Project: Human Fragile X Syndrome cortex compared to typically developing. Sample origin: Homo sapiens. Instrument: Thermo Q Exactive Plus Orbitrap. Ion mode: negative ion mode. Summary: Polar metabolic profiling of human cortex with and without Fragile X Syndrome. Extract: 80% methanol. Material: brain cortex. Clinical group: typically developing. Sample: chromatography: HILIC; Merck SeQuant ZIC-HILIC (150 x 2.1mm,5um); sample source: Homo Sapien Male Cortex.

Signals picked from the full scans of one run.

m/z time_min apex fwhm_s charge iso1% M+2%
112.050 11.12 7.8e5 6 - - -
106.040 11.12 5.5e5 6 - - -
204.999 11.12 3.9e5 32 - - -
96.959 11.14 7.9e6 6 - - -
76.969 11.14 6.9e5 7 - - -
191.019 11.19 1.6e7 23 1 7 -
111.008 11.19 2.0e6 23 - - -
294.994 11.19 5.7e5 20 1 5 -
129.018 11.19 4.9e5 13 - - -
194.927 11.22 1.1e6 12 - - -
216.909 11.22 6.5e5 16 - - -
102.055 11.22 4.8e5 15 - - -
89.023 11.24 7.8e6 12 1 3 -
112.050 11.24 1.0e6 6 - - -
116.071 11.24 9.8e5 87 - - -
173.008 11.24 7.0e5 20 1 8 -
96.968 11.24 7.0e5 6 - - -
98.955 11.24 3.9e5 16 - - -
94.979 11.29 2.5e6 90 - - -
138.970 11.29 1.6e6 18 - - -
106.040 11.29 8.5e5 6 - - -
372.971 11.29 4.4e5 19 1 17 6
88.039 11.31 6.3e5 25 - - -
205.035 11.34 7.8e5 15 1 9 -
102.055 11.34 5.5e5 80 - - -
96.968 11.36 7.3e5 7 - - -
89.023 11.41 8.0e6 7 - - -
131.081 11.41 1.1e6 6 - - -
112.050 11.41 1.0e6 38 - - -
88.039 11.41 6.5e5 16 - - -
89.023 11.51 6.8e6 12 - - -
96.968 11.53 7.5e5 15 - - -
131.082 11.58 2.2e6 17 1 5 -
89.023 11.65 6.4e6 4 - - -
106.040 11.68 4.6e5 7 - - -
89.023 11.70 6.2e6 6 - - -
94.979 11.73 2.1e6 16 - - -
96.968 11.78 6.5e5 7 - - -
88.039 11.80 5.2e5 4 - - -
154.946 11.80 5.2e5 29 - - -
130.086 11.87 1.5e6 15 - - -
94.979 11.90 2.1e6 20 - - -
96.968 11.90 6.3e5 9 - - -
88.039 11.99 5.4e5 6 - - -
129.018 11.99 4.5e5 18 1 6 -
237.007 12.04 7.8e5 15 1 8 4
96.968 12.07 5.7e5 4 - - -
88.039 12.07 5.0e5 7 - - -
89.023 12.24 5.7e6 12 - - -
130.086 12.24 1.3e6 10 - - -
96.968 12.24 6.1e5 7 - - -
78.958 12.29 4.5e5 6 - - -
112.050 12.38 8.6e5 20 - - -
106.040 12.38 8.4e5 18 1 8 -
89.023 12.41 6.6e6 12 - - -
94.979 12.41 2.2e6 35 - - -
130.086 12.41 1.6e6 15 - - -
78.958 12.41 4.0e5 32 - - -
230.151 12.51 9.7e5 21 - - -
112.050 12.51 6.9e5 7 - - -
145.097 12.63 9.2e6 20 1 7 -
320.062 12.63 7.6e6 14 1 12 2
89.023 12.63 6.8e6 12 - - -
302.052 12.63 5.6e6 14 1 12 2
240.051 12.63 1.6e6 14 1 11 2
342.044 12.63 6.9e5 17 - - -
110.024 12.63 5.9e5 9 1 7 -
319.064 12.73 5.4e5 26 - - -
106.040 12.75 1.2e6 12 1 6 -
112.050 12.75 8.2e5 10 - - -
88.039 12.75 6.1e5 46 - - -
102.055 12.75 4.8e5 6 - - -
107.035 12.75 4.4e5 7 - - -
130.086 12.87 1.5e6 12 - - -
112.050 12.87 8.6e5 9 - - -
116.071 12.87 7.2e5 22 - - -
102.055 12.87 4.3e5 7 - - -
94.979 12.96 2.3e6 17 - - -
96.968 12.96 4.3e5 17 - - -
112.050 12.99 9.0e5 7 - - -
102.055 12.99 4.5e5 6 - - -
89.023 13.01 5.5e6 6 - - -
131.082 13.06 1.9e6 9 - - -
89.023 13.09 5.9e6 7 - - -
154.946 13.11 1.2e6 141 - - -
116.071 13.11 6.4e5 39 - - -
102.055 13.11 4.5e5 10 - - -
94.979 13.16 2.2e6 7 - - -
195.086 13.18 4.9e5 30 - - -
173.104 13.23 7.6e6 26 1 7 -
131.081 13.23 2.6e6 14 - - -
94.979 13.23 2.4e6 4 - - -
172.957 13.23 2.1e6 179 - - -
96.968 13.23 4.0e5 12 - - -
76.969 13.25 9.0e5 150 - - -
369.198 13.25 7.1e5 19 1 13 -
130.086 13.28 1.4e6 19 - - -
88.039 13.28 5.0e5 14 - - -
96.968 13.35 3.8e5 6 - - -
89.023 13.42 5.4e6 12 - - -
88.039 13.42 4.8e5 16 - - -
102.055 13.42 4.3e5 13 - - -
96.968 13.42 3.8e5 6 - - -
94.979 13.45 2.4e6 29 - - -
130.086 13.45 1.4e6 10 - - -
232.925 13.45 3.9e5 127 - - -
96.968 13.50 3.7e5 9 - - -
89.023 13.67 5.5e6 9 - - -
106.040 13.67 7.4e5 25 - - -
88.039 13.69 4.8e5 15 - - -
89.023 14.03 5.2e6 7 - - -
88.039 14.03 5.1e5 15 - - -
112.936 14.06 4.8e5 20 - - -
94.979 14.11 2.2e6 42 - - -
130.086 14.11 1.5e6 42 - - -
112.050 14.11 8.8e5 39 - - -
116.071 14.11 7.2e5 137 - - -
106.040 14.11 6.7e5 6 - - -
102.055 14.11 5.1e5 121 - - -
88.039 14.13 5.5e5 7 - - -
130.086 14.37 1.2e6 10 - - -
89.023 14.42 4.7e6 6 - - -
106.040 14.42 7.5e5 9 - - -
166.053 14.54 3.7e5 13 - - -
130.086 14.57 1.2e6 7 - - -
88.039 14.59 4.5e5 13 - - -
106.040 14.64 1.1e6 6 1 5 -
94.979 14.67 2.1e6 61 - - -
89.023 14.74 4.9e6 13 - - -
89.023 14.84 4.6e6 22 - - -
112.050 14.84 6.9e5 12 - - -
130.086 14.86 1.1e6 31 - - -
93.033 14.93 1.1e6 70 - - -
106.040 14.93 1.1e6 10 - - -
112.050 15.01 6.0e5 16 - - -
88.039 15.10 4.3e5 12 - - -
106.040 15.18 7.6e5 13 - - -
112.050 15.20 6.0e5 7 - - -
89.023 15.30 4.4e6 15 - - -
130.086 15.30 1.0e6 10 - - -
112.050 15.30 6.4e5 15 - - -
89.023 15.35 3.9e6 6 - - -
106.040 15.35 7.6e5 12 - - -
130.086 15.52 1.2e6 25 - - -
88.039 15.52 4.3e5 6 - - -
88.039 15.62 4.0e5 10 - - -
112.050 15.71 7.7e5 23 - - -
89.023 15.81 4.8e6 4 - - -
102.055 15.93 4.2e5 6 - - -
89.023 15.96 4.3e6 10 - - -
116.071 15.98 4.7e5 9 - - -
94.979 16.08 2.0e6 12 - - -
106.040 16.08 1.2e6 15 1 6 -
88.039 16.10 4.6e5 25 - - -
89.023 16.13 4.7e6 10 - - -
130.086 16.13 1.1e6 20 - - -
112.050 16.13 8.2e5 26 - - -
94.979 16.23 2.0e6 15 - - -
